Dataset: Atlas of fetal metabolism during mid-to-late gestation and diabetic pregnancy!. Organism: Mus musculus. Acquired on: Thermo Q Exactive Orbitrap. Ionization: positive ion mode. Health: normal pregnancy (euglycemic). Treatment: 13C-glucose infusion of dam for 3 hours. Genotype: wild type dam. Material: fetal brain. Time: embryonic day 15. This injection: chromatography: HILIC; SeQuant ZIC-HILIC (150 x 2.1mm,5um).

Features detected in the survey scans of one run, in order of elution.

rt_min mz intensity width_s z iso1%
22.55 206.102 4.6e3 35 - -
22.55 199.006 4.2e3 14 - -
22.55 104.099 4.1e3 24 - -
22.55 185.077 3.6e3 14 - -
22.61 139.018 1.6e5 307 - -
22.61 212.105 4.0e4 99 - -
22.61 197.008 2.4e4 265 - -
22.61 140.997 2.0e4 272 - -
22.61 239.964 2.0e4 258 - -
22.61 304.936 1.1e4 265 - -
22.61 313.000 1.1e4 265 - -
22.61 180.062 9.6e3 265 - -
22.61 284.987 8.1e3 265 - -
22.61 267.976 7.4e3 269 - -
22.61 237.001 5.4e3 247 - -
22.61 219.989 5.2e3 262 - -
22.61 224.075 5.1e3 125 - -
22.61 227.062 4.8e3 125 - -
22.61 256.975 4.7e3 42 - -
22.61 138.055 3.9e3 17 - -
22.67 122.006 5.2e4 286 - -
22.67 137.984 5.1e4 282 - -
22.67 275.090 2.5e4 236 - -
22.67 136.950 2.0e4 279 - -
22.67 96.958 1.6e4 279 - -
22.67 220.919 9.0e3 237 - -
22.67 225.020 8.6e3 258 - -
22.67 221.023 5.4e3 251 - -
22.73 274.056 2.3e4 278 - -
22.73 163.033 1.9e4 289 - -
22.73 290.034 1.6e4 278 - -
22.78 257.153 7.4e4 292 - -
22.78 212.175 5.4e4 74 - -
22.78 212.086 4.8e4 48 - -
22.78 291.068 2.0e4 257 - -
22.78 130.050 1.4e4 327 - -
22.78 107.071 1.3e4 684 - -
22.78 126.053 1.1e4 13 - -
22.78 202.068 1.0e4 44 - -
22.84 284.196 3.9e4 174 - -
22.84 304.247 3.7e4 26 - -
22.84 339.263 3.5e4 17 - -
22.84 293.222 2.7e4 26 - -
22.84 374.902 2.3e4 288 - -
22.84 418.892 2.0e4 34 - -
22.84 438.378 1.7e4 23 - -
22.84 212.052 1.6e4 68 - -
22.84 428.274 1.4e4 26 - -
22.84 212.115 1.4e4 55 - -
22.84 350.326 1.4e4 23 - -
22.84 212.071 1.2e4 17 - -
22.84 212.078 1.1e4 82 - -
22.84 452.394 1.0e4 13 - -
22.84 424.362 9.4e3 20 - -
22.84 331.201 8.5e3 17 - -
22.89 279.158 2.2e5 23 1 17
22.89 278.211 1.6e5 23 1 19
22.89 432.237 1.5e5 23 1 26
22.89 290.268 1.4e5 20 1 21
22.89 415.210 9.7e4 23 1 26
22.89 295.237 9.0e4 20 1 20
22.89 250.050 7.9e4 34 - -
22.89 212.011 6.0e4 27 - -
22.89 222.148 4.0e4 20 - -
22.89 258.242 3.7e4 20 - -
22.89 351.936 3.7e4 281 - -
22.89 346.981 3.6e4 260 - -
22.89 288.253 3.6e4 20 - -
22.89 318.299 3.4e4 20 - -
22.89 449.911 3.3e4 17 - -
22.89 332.279 3.3e4 23 - -
22.89 315.252 3.1e4 20 - -
22.89 267.206 2.9e4 23 - -
22.89 353.265 2.6e4 17 - -
22.89 375.937 2.4e4 27 - -
22.89 212.081 2.4e4 96 - -
22.89 378.900 2.3e4 26 - -
22.89 262.237 2.2e4 23 - -
22.89 230.211 2.0e4 17 - -
22.89 376.341 1.9e4 24 - -
22.89 394.352 1.8e4 23 - -
22.89 373.944 1.8e4 26 - -
22.89 212.135 1.7e4 16 - -
22.89 246.196 1.7e4 20 - -
22.89 348.310 1.7e4 17 - -
22.89 306.299 1.7e4 17 - -
22.89 452.880 1.6e4 23 - -
22.89 316.284 1.6e4 27 - -
22.89 310.200 1.5e4 17 - -
22.89 286.273 1.4e4 17 - -
22.89 249.185 1.4e4 20 - -
22.89 253.191 1.3e4 17 - -
22.89 255.232 1.3e4 26 - -
22.89 482.404 1.3e4 23 - -
22.89 315.149 1.3e4 13 - -
22.89 240.196 1.2e4 13 - -
22.89 299.257 1.2e4 17 - -
22.89 212.033 1.2e4 41 - -
22.89 311.944 1.1e4 23 - -
22.89 283.263 1.0e4 13 - -
22.89 364.341 9.5e3 13 - -
22.89 221.017 9.1e3 41 - -
22.89 285.180 7.9e3 20 - -
22.89 292.284 7.9e3 13 - -
22.95 149.023 1.6e5 23 1 8
22.95 238.180 1.0e5 20 1 15
22.95 158.154 9.4e4 20 - -
22.95 205.086 5.2e4 23 - -
22.95 330.169 4.8e4 24 1 23
22.95 213.094 4.2e4 23 - -
22.95 272.258 4.0e4 20 - -
22.95 190.050 3.8e4 24 - -
22.95 209.069 3.6e4 37 - -
22.95 200.164 3.6e4 27 - -
22.95 223.096 3.5e4 23 - -
22.95 186.185 3.4e4 20 - -
22.95 447.913 3.4e4 17 - -
22.95 231.116 3.4e4 20 - -
22.95 406.221 3.3e4 23 1 27
22.95 214.180 3.2e4 24 - -
22.95 300.289 3.1e4 20 - -
22.95 430.887 3.0e4 17 - -
22.95 235.080 3.0e4 38 - -
22.95 244.226 2.8e4 23 - -
22.95 432.884 2.6e4 17 - -
22.95 216.196 2.6e4 20 - -
22.95 161.096 2.5e4 23 - -
22.95 196.080 2.4e4 38 - -
22.95 330.217 2.4e4 23 - -
22.95 258.206 2.3e4 23 - -
22.95 166.086 2.3e4 27 - -
22.95 297.159 2.2e4 27 - -
22.95 445.917 2.1e4 17 - -
22.95 251.175 2.1e4 20 - -
22.95 177.127 2.1e4 20 - -
22.95 381.296 2.0e4 20 - -
22.95 256.226 1.9e4 24 - -
22.95 211.169 1.9e4 24 - -
22.95 313.190 1.8e4 20 - -
22.95 370.981 1.8e4 37 - -
22.95 241.085 1.7e4 20 - -
22.95 257.222 1.7e4 20 - -
22.95 428.890 1.7e4 13 - -
22.95 173.128 1.5e4 253 - -
22.95 201.185 1.5e4 13 - -
22.95 328.201 1.4e4 20 - -
22.95 91.054 1.4e4 20 - -
22.95 316.187 1.4e4 17 - -
22.95 313.982 1.3e4 106 - -
22.95 336.325 1.3e4 16 - -
22.95 219.098 1.3e4 17 - -
22.95 327.077 1.3e4 13 - -
22.95 268.190 1.3e4 17 - -
22.95 213.184 1.3e4 30 - -
22.95 265.191 1.2e4 17 - -
22.95 294.206 1.2e4 17 - -
22.95 335.157 1.2e4 23 - -
22.95 541.042 1.2e4 31 - -
22.95 188.164 1.2e4 17 - -
22.95 232.190 1.1e4 20 - -
22.95 223.169 1.1e4 13 - -
22.95 166.975 1.0e4 44 - -
22.95 270.279 1.0e4 16 - -
22.95 163.075 9.7e3 37 - -
22.95 168.138 9.2e3 176 - -
22.95 193.170 8.8e3 13 - -
22.95 299.305 8.2e3 84 - -
22.95 190.144 6.8e3 456 - -
23.00 237.196 2.2e5 24 1 15
23.00 249.196 1.3e5 20 1 17
23.00 117.070 1.0e5 23 1 9
23.00 256.263 9.4e4 20 1 18
23.00 212.014 8.3e4 41 - -
23.00 338.341 7.8e4 20 1 25
23.00 250.180 7.6e4 24 1 14
23.00 228.232 7.1e4 16 - -
23.00 212.061 6.8e4 16 - -
23.00 200.201 6.0e4 16 - -
23.00 236.073 6.0e4 24 - -
23.00 224.201 5.2e4 20 - -
23.00 172.169 4.9e4 20 - -
23.00 405.199 4.4e4 27 - -
23.00 401.247 4.0e4 27 - -
23.00 220.169 3.8e4 20 - -
23.00 210.185 3.7e4 20 - -
23.00 256.058 3.5e4 41 - -
23.00 181.133 3.3e4 20 - -
23.00 423.248 2.7e4 23 - -
23.00 225.196 2.5e4 24 - -
23.00 370.233 2.3e4 23 - -
23.00 214.216 2.3e4 16 - -
23.00 162.112 2.2e4 30 - -
23.00 198.185 2.2e4 24 - -
23.00 261.159 2.2e4 23 - -
23.00 353.206 2.1e4 23 - -
23.00 226.180 2.0e4 20 - -
23.00 242.247 2.0e4 17 - -
23.00 234.185 1.9e4 24 - -
23.00 194.154 1.8e4 20 - -
23.00 384.220 1.8e4 27 - -
